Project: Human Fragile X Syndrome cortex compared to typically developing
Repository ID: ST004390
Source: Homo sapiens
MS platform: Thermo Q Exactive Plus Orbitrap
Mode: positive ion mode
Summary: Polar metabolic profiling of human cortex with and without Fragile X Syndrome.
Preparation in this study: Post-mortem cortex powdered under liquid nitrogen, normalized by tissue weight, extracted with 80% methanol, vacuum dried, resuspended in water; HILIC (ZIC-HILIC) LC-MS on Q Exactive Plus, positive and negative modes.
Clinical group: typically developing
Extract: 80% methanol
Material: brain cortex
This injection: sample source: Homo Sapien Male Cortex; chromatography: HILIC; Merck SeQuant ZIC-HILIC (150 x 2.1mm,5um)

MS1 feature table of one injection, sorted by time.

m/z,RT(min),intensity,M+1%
162.076,4.35,5.6e4,-
286.237,4.35,5.2e4,-
191.048,4.38,5.8e5,-
114.091,4.38,5.3e5,-
370.171,4.38,4.8e5,-
221.116,4.38,2.5e5,-
74.072,4.38,2.2e5,-
174.112,4.38,1.8e5,-
371.166,4.38,1.6e5,-
119.035,4.38,1.1e5,-
264.144,4.38,9.0e4,-
135.026,4.38,5.7e4,-
159.149,4.38,5.5e4,-
180.138,4.38,5.5e4,-
210.112,4.38,4.9e4,-
90.055,4.40,7.0e5,-
246.114,4.40,4.7e5,15
460.238,4.40,2.8e5,22
212.103,4.40,1.8e5,-
245.118,4.40,1.3e5,-
355.159,4.40,1.2e5,-
223.107,4.40,7.3e4,-
82.014,4.40,7.1e4,-
137.059,4.42,2.7e5,-
147.065,4.42,8.5e4,-
167.154,4.42,7.3e4,-
179.120,4.42,5.9e4,-
253.216,4.42,4.5e4,-
103.956,4.45,4.4e5,-
139.050,4.45,2.0e5,-
373.189,4.45,1.5e5,-
100.022,4.45,7.7e4,-
178.035,4.45,6.5e4,-
272.058,4.47,3.9e5,-
216.142,4.47,1.0e5,-
192.102,4.47,7.3e4,-
200.092,4.47,6.2e4,-
172.060,4.50,8.7e4,-
220.138,4.50,5.5e4,-
146.117,4.52,3.0e5,-
